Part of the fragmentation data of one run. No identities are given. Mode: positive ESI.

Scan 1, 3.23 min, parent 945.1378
240.8779 <0.62> 262.9543 <0.62> 315.1851 <0.40> 360.9367 <0.67> 388.8797 <0.40> 423.9708 <0.73> 506.8062 <0.42> 509.5963 <0.42> 518.9547 <0.67> 599.9100 <0.55> 679.8650 <0.50> 688.3793 <0.80> 706.8358 <0.73> 714.8038 <0.43> 735.7824 <0.80> 741.9103 <0.60> 756.7415 <0.80> 761.4232 <0.65> 766.2460 <0.60> 772.3553 <1.00> 799.9084 <0.17> 856.9351 <0.75>

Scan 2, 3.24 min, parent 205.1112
135.0331 <0.72> 143.9482 <0.52> 143.9935 <0.78> 146.1096 <0.96> 147.9359 <0.70> 169.9946 <0.35> 185.9819 <0.54> 187.1615 <0.80> 193.0101 <1.00>

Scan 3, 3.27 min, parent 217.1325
105.0665 <0.95> 115.9786 <0.90> 130.0077 <1.00> 154.9855 <0.66> 158.9944 <0.58> 160.9826 <0.32> 175.9874 <0.56> 190.0525 <0.66> 215.0865 <0.61>

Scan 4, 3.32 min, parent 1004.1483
134.9939 <0.28> 221.9873 <0.25> 301.2101 <0.35> 359.0309 <0.31> 620.9107 <0.31> 757.9411 <0.32> 781.9241 <0.32> 796.6932 <0.34> 831.4181 <0.32> 857.3433 <0.35> 881.7689 <0.27> 887.8414 <0.29> 898.0623 <0.26> 913.9394 <0.38> 917.8656 <0.30> 943.4749 <0.32> 943.9970 <1.00> 944.0801 <0.35> 944.9819 <0.24> 946.0253 <0.27> 973.5360 <0.26> 1002.2031 <0.26>

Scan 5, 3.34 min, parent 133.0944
113.9604 <1.00> 113.9838 <0.66> 114.0964 <0.78> 114.9652 <0.81> 117.0483 <0.64> 131.1105 <0.86>

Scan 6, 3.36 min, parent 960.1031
156.9836 <0.67> 358.9627 <0.50> 549.8665 <0.77> 564.4351 <0.69> 568.8162 <0.60> 596.8240 <0.77> 682.8357 <0.71> 698.0131 <0.75> 710.0928 <0.79> 719.7115 <0.50> 731.7668 <0.62> 740.8373 <0.81> 809.2999 <0.69> 814.7829 <0.79> 821.8808 <0.88> 826.8396 <0.83> 828.1733 <0.50> 830.7750 <0.58> 835.7892 <1.00> 901.8461 <0.71> 904.8482 <0.65> 927.6142 <0.62>

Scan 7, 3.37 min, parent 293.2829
120.9837 <0.91> 160.1327 <0.96> 161.1342 <0.87> 179.0628 <0.79> 194.0342 <0.98> 203.0645 <1.00> 229.9913 <0.74> 244.1997 <0.89> 244.9466 <0.66> 246.0845 <0.64> 259.9524 <0.87> 273.2096 <0.70> 291.1902 <0.85>

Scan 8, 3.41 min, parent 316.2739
253.9945 <0.90> 254.8641 <0.12> 314.2076 <1.00>

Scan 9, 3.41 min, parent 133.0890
94.0575 <0.37> 113.9605 <0.79> 114.0858 <0.86> 114.1049 <1.00> 117.9543 <0.88> 120.0249 <0.95> 124.0740 <0.79>

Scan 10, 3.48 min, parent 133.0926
97.9902 <1.00> 108.0325 <0.16> 113.9642 <1.00> 131.0012 <0.84> 131.1607 <0.86>

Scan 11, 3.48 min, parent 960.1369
532.8858 <0.27> 536.8064 <0.24> 608.9013 <0.69> 717.7651 <0.44> 747.1119 <0.61> 769.3671 <0.54> 806.1451 <0.54> 835.7209 <0.76> 839.3026 <0.14> 849.3743 <0.86> 851.7071 <0.49> 867.5341 <1.00> 889.6685 <0.63> 892.3828 <0.97> 902.9825 <0.51> 920.6769 <0.39> 923.3595 <0.54> 944.6855 <0.47> 947.3109 <0.34>

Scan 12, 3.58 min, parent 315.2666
100.0733 <0.69> 174.9308 <1.00> 179.0204 <0.35> 221.0279 <0.63> 239.9772 <0.95> 249.9926 <0.53> 272.7956 <0.42> 272.9665 <0.61> 273.9240 <0.52> 313.1945 <0.64>

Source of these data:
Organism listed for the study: Homo sapiens
Acquired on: maXis
Title: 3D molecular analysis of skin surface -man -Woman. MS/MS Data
